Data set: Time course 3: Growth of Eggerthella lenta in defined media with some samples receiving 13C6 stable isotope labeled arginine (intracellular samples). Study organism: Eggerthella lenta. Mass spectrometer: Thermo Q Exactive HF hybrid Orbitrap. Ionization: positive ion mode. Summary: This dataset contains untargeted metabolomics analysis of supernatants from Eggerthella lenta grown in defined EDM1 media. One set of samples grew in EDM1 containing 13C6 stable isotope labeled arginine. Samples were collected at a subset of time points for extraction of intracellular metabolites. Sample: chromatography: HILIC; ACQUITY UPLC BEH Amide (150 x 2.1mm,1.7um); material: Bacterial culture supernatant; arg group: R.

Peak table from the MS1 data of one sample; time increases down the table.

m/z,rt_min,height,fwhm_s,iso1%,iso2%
174.896,7.05,5.0e4,7,-,-
214.119,7.06,8.7e4,9,-,-
268.855,7.06,5.4e4,6,-,-
198.196,7.06,4.6e4,6,-,-
73.076,7.07,2.5e5,11,8,-
214.071,7.07,2.3e5,6,-,-
226.192,7.07,5.1e4,21,-,-
75.100,7.08,7.7e5,2,3,-
85.076,7.08,1.9e5,13,-,-
214.029,7.10,1.4e5,4,-,-
196.156,7.10,5.8e4,9,-,-
88.112,7.11,5.8e4,16,-,-
182.082,7.11,5.5e4,4,-,-
269.983,7.12,2.3e5,5,-,-
113.107,7.12,2.3e5,21,9,-
207.142,7.12,2.3e5,4,-,-
204.124,7.12,1.8e5,4,-,-
259.954,7.12,5.1e4,4,-,-
439.033,7.12,4.7e4,4,-,-
132.530,7.12,4.7e4,5,-,-
232.027,7.13,4.0e5,4,-,-
214.033,7.13,2.6e5,41,11,-
345.185,7.13,1.7e5,4,-,-
448.211,7.13,1.1e5,4,-,-
254.009,7.13,9.9e4,6,-,-
175.119,7.13,9.1e4,4,-,-
447.203,7.13,8.0e4,3,-,-
363.121,7.13,6.7e4,3,-,-
273.054,7.13,6.5e4,6,-,-
192.040,7.13,5.9e4,4,-,-
313.213,7.13,5.2e4,2,-,-
317.116,7.13,4.9e4,3,-,-
70.065,7.14,7.8e5,8,-,-
77.039,7.14,4.8e5,6,-,-
130.087,7.14,4.5e5,4,10,17
84.081,7.14,1.6e5,35,-,-
87.093,7.14,1.2e5,4,-,-
98.071,7.14,1.0e5,26,-,-
263.025,7.14,6.5e4,4,-,-
362.114,7.14,5.7e4,5,-,-
119.086,7.14,5.0e4,26,-,-
156.077,7.14,4.9e4,2,-,-
139.050,7.14,4.8e4,34,-,-
214.132,7.14,4.7e4,7,-,-
126.055,7.14,4.5e4,34,-,-
97.076,7.15,2.7e5,4,-,-
221.093,7.15,2.6e5,3,-,-
90.055,7.15,2.3e5,10,-,-
114.066,7.15,1.6e5,59,-,-
98.060,7.15,7.3e4,6,-,-
214.060,7.15,7.1e4,4,-,-
228.196,7.15,6.6e4,18,-,-
234.027,7.15,5.9e4,6,-,-
130.159,7.15,5.8e4,20,-,-
277.025,7.15,5.4e4,5,-,-
198.160,7.15,4.6e4,40,-,-
171.113,7.15,4.3e4,37,-,-
137.069,7.16,1.5e5,3,-,-
87.100,7.17,4.0e5,4,-,-
231.129,7.17,5.2e4,12,-,-
70.065,7.18,6.8e5,16,-,-
62.060,7.19,1.5e5,5,-,-
170.160,7.19,5.1e4,3,-,-
72.081,7.20,5.9e5,3,-,-
187.108,7.20,4.7e4,5,-,-
231.103,7.23,4.6e4,7,-,-
140.996,7.23,4.5e4,24,-,-
200.192,7.23,4.3e4,34,-,-
72.081,7.23,7.3e5,9,-,-
198.177,7.23,1.3e5,15,-,-
138.103,7.23,1.3e5,4,-,-
104.071,7.23,1.2e5,41,-,-
213.212,7.23,1.2e5,6,-,-
214.060,7.23,6.2e4,24,-,-
156.150,7.23,6.2e4,41,-,-
152.048,7.23,5.5e4,19,-,-
131.930,7.23,4.3e4,10,-,-
182.985,7.24,4.0e5,20,-,-
257.162,7.24,1.3e5,3,-,-
184.986,7.24,9.8e4,9,-,-
172.957,7.24,9.3e4,7,-,-
97.969,7.24,8.7e4,21,-,-
127.087,7.24,7.5e4,41,-,-
88.112,7.24,7.1e4,52,-,-
154.134,7.24,6.7e4,53,-,-
114.128,7.24,6.2e4,4,-,-
141.103,7.24,4.8e4,15,-,-
196.221,7.24,4.4e4,17,-,-
111.092,7.27,4.5e5,54,-,-
139.123,7.27,3.9e5,81,-,-
214.030,7.27,2.0e5,4,-,-
85.076,7.27,1.7e5,11,-,-
198.177,7.27,1.3e5,5,-,-
159.969,7.27,1.0e5,13,-,-
184.181,7.27,8.7e4,21,-,-
216.081,7.27,7.6e4,8,-,-
203.032,7.27,5.9e4,3,-,-
214.054,7.27,5.7e4,9,-,-
227.139,7.27,5.3e4,3,-,-
196.153,7.27,4.3e4,8,-,-
